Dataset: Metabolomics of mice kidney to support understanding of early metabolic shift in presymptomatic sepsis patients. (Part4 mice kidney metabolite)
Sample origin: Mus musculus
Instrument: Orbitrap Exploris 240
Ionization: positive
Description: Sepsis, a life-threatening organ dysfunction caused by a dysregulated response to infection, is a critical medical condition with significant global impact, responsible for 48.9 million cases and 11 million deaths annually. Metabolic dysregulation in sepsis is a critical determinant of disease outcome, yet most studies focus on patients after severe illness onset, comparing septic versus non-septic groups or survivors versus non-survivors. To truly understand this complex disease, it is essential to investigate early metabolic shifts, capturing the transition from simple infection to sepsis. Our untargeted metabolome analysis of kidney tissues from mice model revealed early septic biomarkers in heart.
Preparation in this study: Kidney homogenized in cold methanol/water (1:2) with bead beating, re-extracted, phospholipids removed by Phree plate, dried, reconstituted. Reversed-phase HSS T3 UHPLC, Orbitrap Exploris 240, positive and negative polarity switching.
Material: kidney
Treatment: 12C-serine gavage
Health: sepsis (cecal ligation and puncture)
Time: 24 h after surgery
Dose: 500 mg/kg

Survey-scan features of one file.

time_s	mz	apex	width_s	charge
61	148.976	4.1e5	3	-
61	86.009	2.9e5	3	-
61	120.020	2.9e5	3	-
61	200.973	2.9e5	3	1
61	232.923	2.8e5	4	1
61	151.009	2.6e5	3	-
63	191.139	4.8e5	3	-
63	89.964	4.4e5	3	-
63	69.045	4.0e5	11	-
63	627.201	3.2e5	2	-
64	133.097	6.3e5	2	-
64	298.187	1.4e6	3	1
64	84.081	6.1e5	5	-
64	304.895	3.2e5	2	-
65	106.951	2.0e6	3	-
65	158.964	1.7e6	3	-
65	124.923	1.5e6	2	-
65	142.948	1.5e6	3	-
65	185.069	1.2e6	3	-
65	158.922	1.1e6	3	-
65	198.876	9.2e5	3	-
65	120.966	8.0e5	3	-
65	278.881	7.7e5	3	-
65	276.871	7.3e5	3	-
65	300.863	6.3e5	2	-
65	316.837	6.1e5	3	-
65	182.902	5.3e5	2	-
65	262.907	3.6e5	3	-
65	320.868	3.3e5	3	-
65	221.149	2.8e5	5	-
66	174.896	1.2e6	3	-
66	214.850	5.7e5	3	-
66	294.855	5.1e5	3	-
66	84.911	4.7e5	3	-
66	96.922	1.3e6	3	-
66	80.948	8.1e5	2	-
67	285.121	2.1e6	3	-
67	218.150	1.2e6	5	-
67	161.128	1.1e6	3	1
67	241.031	1.1e6	3	-
67	201.934	8.4e5	2	-
67	243.109	6.4e5	3	-
67	98.984	3.6e5	4	-
67	195.003	2.9e5	2	-
67	144.102	2.5e5	3	-
68	309.166	1.8e6	5	1
68	185.960	1.6e6	3	-
68	88.039	1.6e6	3	-
68	191.139	1.4e6	3	-
68	163.978	1.4e6	3	-
68	178.059	6.9e5	2	-
68	217.032	6.3e5	3	-
68	256.129	5.7e5	3	-
68	213.098	4.2e5	3	-
68	173.021	4.0e5	3	-
68	181.071	2.9e5	3	-
68	133.061	1.7e6	3	-
68	108.011	1.2e6	3	-
68	127.025	9.0e5	3	-
68	398.033	8.1e5	2	-
68	222.029	7.8e5	3	-
68	116.034	6.8e5	3	-
68	501.066	5.3e5	2	-
68	376.051	5.3e5	2	-
68	523.048	5.0e5	2	-
68	95.060	4.3e5	4	-
68	74.024	4.3e5	3	-
68	157.074	3.7e5	4	-
68	212.077	3.7e5	5	-
68	273.019	3.5e5	3	-
68	127.021	3.4e5	3	-
68	87.055	3.3e5	3	-
68	253.032	3.0e5	2	-
68	414.008	2.9e5	2	-
68	539.022	2.8e5	3	-
68	192.050	2.8e5	3	-
69	310.113	1.0e6	5	1
69	109.076	8.5e5	4	-
69	206.055	6.9e5	3	-
69	86.096	6.9e5	4	-
69	196.968	4.7e5	4	-
69	282.155	4.6e5	3	-
69	238.119	4.4e5	3	-
69	125.000	3.1e5	3	-
69	193.082	2.7e5	3	-
69	262.140	2.7e5	4	-
70	175.144	1.8e6	3	1
70	290.100	1.2e6	3	-
70	197.041	4.5e5	3	-
70	216.063	3.6e5	3	-
70	279.155	1.1e6	3	-
70	243.109	5.9e5	3	-
70	248.161	3.9e5	4	-
70	189.980	3.9e5	3	-
70	266.123	3.2e5	3	-
71	326.108	1.1e6	3	-
71	290.087	7.1e5	3	-
71	262.151	6.6e5	3	-
71	308.098	5.6e5	3	-
71	276.155	4.6e5	6	-
71	257.124	3.1e5	3	-
72	227.114	1.7e6	3	1
72	179.055	2.8e5	3	-
72	117.959	9.5e5	6	-
72	121.099	8.6e5	3	-
72	260.135	7.0e5	3	-
72	275.173	6.7e5	3	-
72	237.181	5.9e5	3	-
72	247.058	5.4e5	3	-
72	177.087	4.1e5	3	-
72	314.171	3.1e5	3	-
72	204.098	2.5e5	4	-
72	119.118	2.5e5	3	-
73	116.071	1.4e6	3	-
73	432.222	1.2e6	3	-
73	158.092	1.1e6	3	-
73	176.116	8.3e5	3	-
73	157.108	4.8e5	4	-
73	296.066	3.6e5	2	-
73	280.092	3.5e5	2	-
73	210.134	3.4e5	3	-
73	236.113	3.0e5	5	-
73	191.066	2.5e5	3	-
74	180.087	2.0e6	4	-
74	76.076	8.1e5	3	-
74	164.109	7.9e5	3	-
74	154.134	7.4e5	3	-
74	247.985	6.4e5	3	-
74	153.092	6.4e5	3	-
74	349.033	6.3e5	3	-
74	145.050	6.0e5	7	-
74	85.028	5.7e5	5	-
74	86.060	5.4e5	3	-
74	239.150	4.2e5	3	-
74	224.113	3.7e5	5	-
74	74.096	6.3e5	2	-
74	282.118	5.7e5	3	-
74	232.140	5.4e5	4	-
74	280.996	4.9e5	4	-
74	163.060	4.6e5	5	-
74	104.071	3.4e5	2	-
75	262.151	1.3e6	3	-
75	389.132	5.4e5	5	-
75	234.108	5.0e5	5	-
75	207.098	2.8e5	3	-
75	141.999	6.8e5	3	-
75	205.068	4.1e5	2	-
76	203.053	7.8e5	7	-
76	90.091	5.0e5	5	-
77	207.207	2.2e6	3	-
77	310.113	3.3e5	5	-
77	222.183	2.8e5	3	-
77	219.027	2.7e5	5	-
78	240.054	4.6e5	4	-
78	258.064	3.7e5	4	-
78	237.181	7.5e5	5	-
78	176.103	3.1e5	3	-
79	190.107	8.6e5	4	-
79	189.016	2.6e5	2	-
79	194.102	1.2e6	4	-
79	166.053	1.1e6	3	-
79	150.076	1.0e6	4	-
79	244.079	9.9e5	3	-
79	176.092	8.4e5	4	-
79	259.086	6.5e5	3	-
79	260.053	6.3e5	3	-
79	133.050	6.1e5	4	-
79	146.081	5.8e5	3	-
79	250.985	3.8e5	3	-
79	159.077	3.6e5	4	-
79	262.103	3.0e5	4	-
79	158.081	2.6e5	3	-
79	115.039	2.5e5	3	-
80	218.114	2.1e6	3	-
80	204.087	1.9e6	3	-
80	395.048	1.9e6	2	-
80	177.087	1.2e6	3	-
80	224.992	1.2e6	2	-
80	147.076	1.2e6	3	-
80	186.076	6.7e5	3	-
80	139.015	5.3e5	3	-
80	852.963	4.9e5	2	-
80	86.096	4.6e5	3	-
80	222.097	4.5e5	3	-
80	126.055	3.8e5	3	-
80	199.086	3.1e5	3	-
80	138.055	3.0e5	2	-
81	290.100	9.9e5	3	-
81	426.985	8.2e5	3	-
81	286.962	6.6e5	3	-
81	184.073	4.4e5	4	-
81	235.092	3.4e5	5	-
81	169.026	2.8e5	3	-
81	319.161	1.8e6	3	1
81	175.071	1.5e6	3	-
81	278.080	3.5e5	3	-
82	69.033	9.8e5	3	-
82	159.051	9.5e5	3	-
82	276.167	8.2e5	3	-
82	116.045	8.1e5	3	-
